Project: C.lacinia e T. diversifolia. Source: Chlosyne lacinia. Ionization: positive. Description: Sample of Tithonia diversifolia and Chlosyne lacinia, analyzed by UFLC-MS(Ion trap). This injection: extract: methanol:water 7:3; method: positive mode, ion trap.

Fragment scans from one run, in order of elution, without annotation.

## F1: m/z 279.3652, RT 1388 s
m/e: 133.179 149.093 191.148 199.211 201.119 205.125 219.136 223.180 243.211 255.929
relative abundance: 2 32 3 3 12 20 100 4 3 3

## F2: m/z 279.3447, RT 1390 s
m/e: 149.142 187.210 201.140 205.133 219.142 220.961 223.166
relative abundance: 71 4 24 30 100 4 12

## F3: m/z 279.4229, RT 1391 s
m/e: 121.148 149.091 191.211 201.177 205.128 219.142 261.148
relative abundance: 2 42 2 20 23 100 3

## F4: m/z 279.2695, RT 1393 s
m/e: 149.099 163.148 167.141 200.883 201.252 205.165 219.144 223.151
relative abundance: 59 7 4 6 12 17 100 2

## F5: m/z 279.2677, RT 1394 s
m/e: 149.072 167.076 201.134 205.204 210.961 219.165 233.175 235.117
relative abundance: 43 2 19 40 3 100 2 3

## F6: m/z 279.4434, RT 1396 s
m/e: 149.101 201.157 205.137 219.133 264.148
relative abundance: 35 15 18 100 3

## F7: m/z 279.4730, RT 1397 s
m/e: 149.171 173.081 194.148 201.153 205.163 214.898 218.809 219.134 220.117 250.992 263.310
relative abundance: 44 6 2 27 31 3 3 100 2 3 4

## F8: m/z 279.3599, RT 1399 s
m/e: 149.129 201.132 205.112 219.125 220.148 236.949
relative abundance: 51 7 18 100 2 4

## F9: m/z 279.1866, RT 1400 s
m/e: 149.120 191.073 201.086 205.187 219.133 223.150 261.026
relative abundance: 37 3 8 31 100 7 2

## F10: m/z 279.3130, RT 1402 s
m/e: 149.147 167.099 191.125 201.141 205.166 219.082
relative abundance: 57 6 3 16 12 100

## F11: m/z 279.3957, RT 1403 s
m/e: 149.132 165.023 201.109 205.138 219.123 237.180
relative abundance: 45 2 8 19 100 3

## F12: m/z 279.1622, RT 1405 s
m/e: 149.057 159.148 201.122 205.118 219.155 221.209 237.179
relative abundance: 57 3 19 32 100 5 6

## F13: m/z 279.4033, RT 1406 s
m/e: 149.120 191.098 201.190 204.855 205.138 219.138 220.044 255.742
relative abundance: 45 4 12 5 14 100 2 4

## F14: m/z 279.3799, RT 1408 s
m/e: 149.122 163.148 167.210 200.999 205.130 210.960 219.125 223.198 233.086 242.211
relative abundance: 46 11 4 11 30 2 100 3 5 2

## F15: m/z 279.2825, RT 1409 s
m/e: 149.121 201.067 205.096 219.111 237.929 261.179
relative abundance: 51 17 14 100 3 2

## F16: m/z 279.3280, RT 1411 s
m/e: 149.160 201.105 203.961 205.089 205.218 219.099
relative abundance: 49 12 2 17 3 100

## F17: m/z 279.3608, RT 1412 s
m/e: 149.080 201.184 205.108 219.106 223.117 236.148 237.180
relative abundance: 55 8 29 100 6 2 4

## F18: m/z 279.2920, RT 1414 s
m/e: 149.107 171.086 191.180 201.111 204.198 205.062 218.180 219.132 237.117 261.242
relative abundance: 61 2 2 14 3 17 3 100 3 3

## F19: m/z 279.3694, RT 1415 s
m/e: 149.118 173.086 201.090 204.840 205.177 219.127 233.271 242.960
relative abundance: 32 3 14 7 19 100 2 3

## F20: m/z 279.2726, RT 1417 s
m/e: 149.116 194.050 195.117 201.121 205.139 219.100 221.148 243.211 261.087
relative abundance: 45 3 3 10 17 100 2 2 2

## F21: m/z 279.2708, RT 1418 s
m/e: 145.148 149.148 201.070 204.930 205.172 219.133 238.023 261.086
relative abundance: 2 49 22 8 25 100 6 3

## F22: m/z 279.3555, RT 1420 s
m/e: 149.122 181.117 194.025 201.085 205.102 219.134 222.900 223.187 243.117 263.147
relative abundance: 26 2 7 17 25 100 3 2 6 5

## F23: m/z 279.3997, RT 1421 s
m/e: 149.128 201.148 205.053 219.121 223.041 250.961 262.023
relative abundance: 27 9 17 100 7 3 2

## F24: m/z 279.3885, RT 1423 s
m/e: 149.122 177.228 201.159 205.112 219.105 261.296
relative abundance: 37 7 13 20 100 3

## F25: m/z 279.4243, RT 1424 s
m/e: 149.078 155.148 201.123 205.134 219.136
relative abundance: 24 3 11 12 100

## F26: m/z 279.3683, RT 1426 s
m/e: 141.148 149.109 201.103 205.162 219.098 220.148 222.247 261.278
relative abundance: 4 70 11 37 100 4 2 3

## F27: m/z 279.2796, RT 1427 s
m/e: 149.143 166.148 201.136 205.133 208.211 215.242 219.106 221.991 223.179 256.054 260.211
relative abundance: 92 10 19 64 7 10 100 7 7 5 7

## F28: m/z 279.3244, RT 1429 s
m/e: 149.111 191.149 201.176 205.136 206.992 219.119 221.179 223.160 232.836 236.242 237.941 255.992
relative abundance: 53 2 8 24 3 100 4 8 3 4 3 4

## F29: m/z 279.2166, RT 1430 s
m/e: 149.110 167.117 201.059 205.141 215.148 219.121 229.117 261.242
relative abundance: 56 2 17 13 6 100 2 3

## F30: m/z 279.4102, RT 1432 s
m/e: 149.116 201.119 203.992 205.146 219.131 223.211
relative abundance: 53 13 2 26 100 7

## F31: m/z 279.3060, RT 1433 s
m/e: 145.148 149.104 201.090 205.140 219.111 238.087 250.961 261.117
relative abundance: 3 51 15 22 100 4 4 3

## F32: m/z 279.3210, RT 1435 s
m/e: 149.077 201.082 205.139 219.122 220.023 221.148
relative abundance: 58 17 19 100 3 3

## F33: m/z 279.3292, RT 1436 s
m/e: 149.086 167.087 171.086 201.127 205.147 209.117 219.140 221.148 238.050 247.211
relative abundance: 57 3 2 15 11 4 100 2 2 2

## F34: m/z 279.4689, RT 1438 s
m/e: 149.128 161.054 191.117 201.129 205.138 219.130 223.085
relative abundance: 49 2 8 19 32 100 2

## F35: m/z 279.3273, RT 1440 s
m/e: 141.054 149.121 167.095 201.123 205.117 219.091
relative abundance: 5 45 3 17 15 100

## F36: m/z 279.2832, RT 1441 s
m/e: 149.150 194.085 201.130 204.840 205.144 219.106 219.961 239.805 242.077 243.045 255.930 263.149
relative abundance: 75 3 30 13 36 100 3 3 4 7 2 3

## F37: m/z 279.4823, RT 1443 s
m/e: 149.135 201.094 204.117 205.091 219.119 220.093 221.148 223.216 261.147
relative abundance: 49 17 4 29 100 5 2 6 2

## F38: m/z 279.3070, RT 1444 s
m/e: 149.133 173.117 191.165 201.078 205.163 219.133 222.898 233.178
relative abundance: 42 3 4 20 21 100 3 3

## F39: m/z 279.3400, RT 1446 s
m/e: 147.148 149.104 201.093 203.211 205.098 219.138 261.235
relative abundance: 4 35 12 3 25 100 3

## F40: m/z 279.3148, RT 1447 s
m/e: 149.140 191.179 194.086 198.804 201.112 205.083 219.143 222.180 243.140 261.211
relative abundance: 52 4 4 3 14 28 100 4 7 2

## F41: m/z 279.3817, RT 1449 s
m/e: 149.135 170.180 201.170 205.064 215.117 219.154 220.023
relative abundance: 54 2 14 24 3 100 2

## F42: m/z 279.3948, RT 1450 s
m/e: 141.179 149.142 191.148 201.131 205.061 219.148
relative abundance: 4 61 5 19 25 100

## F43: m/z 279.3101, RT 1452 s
m/e: 149.134 199.180 201.130 205.111 219.124 222.275 243.304 255.930 261.304
relative abundance: 50 2 16 39 100 6 3 3 2

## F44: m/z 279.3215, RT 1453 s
m/e: 149.107 193.961 201.095 205.105 209.179 219.101
relative abundance: 45 3 8 30 4 100

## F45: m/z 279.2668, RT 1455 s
m/e: 149.119 173.148 175.086 201.208 205.157 219.131 243.158 260.992
relative abundance: 61 6 3 21 27 100 16 3

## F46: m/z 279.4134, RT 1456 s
m/e: 149.105 201.114 204.840 205.138 219.145 223.181 236.961
relative abundance: 42 14 2 8 100 3 3

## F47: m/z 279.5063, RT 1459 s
m/e: 149.150 165.086 167.101 171.220 191.142 201.139 204.246 205.154 219.127 223.179 233.242
relative abundance: 42 2 5 3 3 11 6 27 100 3 2

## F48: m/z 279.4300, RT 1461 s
m/e: 149.132 191.094 201.075 205.110 209.180 219.146 221.086 238.054
relative abundance: 41 5 6 21 3 100 2 2

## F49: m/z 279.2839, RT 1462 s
m/e: 149.093 201.126 205.134 209.117 219.106 261.256
relative abundance: 23 12 15 2 100 3

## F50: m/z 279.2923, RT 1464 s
m/e: 149.138 201.129 205.159 219.137 223.231 242.929 243.249
relative abundance: 41 10 28 100 3 3 3

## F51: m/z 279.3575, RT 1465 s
m/e: 149.144 201.106 205.114 219.136 221.836 223.117 233.116 243.023 251.072 255.898 261.265
relative abundance: 78 20 57 100 6 7 3 2 6 3 8

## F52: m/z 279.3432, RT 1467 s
m/e: 132.086 149.133 187.148 201.222 205.096 219.158 222.179 238.023
relative abundance: 8 98 12 25 47 100 7 16

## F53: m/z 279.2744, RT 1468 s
m/e: 149.071 201.052 204.179 205.184 219.108 232.999 243.148
relative abundance: 49 6 4 30 100 2 7

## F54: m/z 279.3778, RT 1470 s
m/e: 149.117 173.179 201.153 204.055 205.164 219.136 219.280 242.023 261.179
relative abundance: 75 3 42 6 61 100 11 3 8

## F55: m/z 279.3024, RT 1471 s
m/e: 149.098 201.105 205.107 219.125
relative abundance: 58 15 18 100

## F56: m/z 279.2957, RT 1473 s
m/e: 149.139 201.087 205.114 219.121
relative abundance: 91 19 28 100

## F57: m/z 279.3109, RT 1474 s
m/e: 149.098 191.025 201.066 205.149 219.140 222.273 260.961 261.248
relative abundance: 46 5 14 18 100 3 5 3

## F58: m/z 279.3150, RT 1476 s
m/e: 149.087 163.179 167.086 201.132 205.000 219.143 223.180 236.211
relative abundance: 51 2 3 23 25 100 4 4

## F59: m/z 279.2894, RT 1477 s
m/e: 149.104 173.055 201.094 205.098 209.242 219.158 241.739 242.027 243.117 274.835
relative abundance: 83 13 19 18 5 100 2 6 5 3

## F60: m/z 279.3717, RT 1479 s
m/e: 131.148 137.179 149.136 173.148 195.211 201.106 205.062 205.247 215.180 219.124 223.177 255.898 261.299
relative abundance: 3 3 47 6 2 10 27 5 3 100 3 2 3

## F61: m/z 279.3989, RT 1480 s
m/e: 149.115 167.084 191.148 201.080 205.106 209.211 219.119 237.148 251.148 261.180 270.211
relative abundance: 41 4 5 14 14 2 100 3 5 3 4

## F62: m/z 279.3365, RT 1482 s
m/e: 149.137 173.117 201.078 205.206 219.118 221.117 223.179 237.242 251.167
relative abundance: 49 3 12 18 100 2 3 3 2

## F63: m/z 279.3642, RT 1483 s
m/e: 145.055 149.123 167.166 171.085 190.056 191.210 201.139 205.095 205.233 219.122 223.192 233.055
relative abundance: 2 71 3 2 2 4 23 39 8 100 11 5

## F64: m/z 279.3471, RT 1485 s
m/e: 149.086 201.201 205.153 219.116 243.085 250.992 263.305
relative abundance: 48 15 31 100 3 2 3

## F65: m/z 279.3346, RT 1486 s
m/e: 109.148 149.146 151.148 159.179 167.117 190.900 191.119 201.133 204.794 205.133 219.093 222.210 223.105 233.097 243.242 256.018 261.170
relative abundance: 2 48 3 5 3 4 3 39 4 38 100 3 5 2 4 4 9

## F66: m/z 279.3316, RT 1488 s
m/e: 149.118 201.122 205.137 219.123 251.304 255.960 263.242
relative abundance: 53 17 12 100 2 3 2

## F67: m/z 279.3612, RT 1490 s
m/e: 149.143 173.148 201.105 205.137 219.108 220.137
relative abundance: 71 2 6 24 100 5

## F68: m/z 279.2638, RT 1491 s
m/e: 121.140 149.118 201.121 205.032 205.225 211.054 219.101 242.836 255.989 261.103
relative abundance: 3 54 18 22 5 4 100 2 4 5

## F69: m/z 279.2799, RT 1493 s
m/e: 93.086 149.082 201.082 205.103 219.120 233.148 243.194
relative abundance: 3 40 20 26 100 4 6

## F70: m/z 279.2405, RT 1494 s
m/e: 149.143 201.080 204.858 205.156 219.111 223.202 233.180
relative abundance: 63 13 19 7 100 8 2

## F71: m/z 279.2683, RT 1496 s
m/e: 140.961 149.092 167.113 173.023 201.099 205.110 219.099 261.273
relative abundance: 5 37 3 3 16 19 100 6

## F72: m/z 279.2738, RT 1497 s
m/e: 149.112 194.023 201.141 205.152 219.136 261.125
relative abundance: 57 4 10 28 100 3

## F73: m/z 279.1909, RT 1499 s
m/e: 135.137 149.123 201.076 205.208 219.146
relative abundance: 3 32 9 16 100

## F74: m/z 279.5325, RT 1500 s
m/e: 149.128 158.898 167.197 191.961 201.075 203.964 205.137 206.148 215.086 219.122 238.020 261.190
relative abundance: 68 3 4 3 21 2 25 2 3 100 3 3
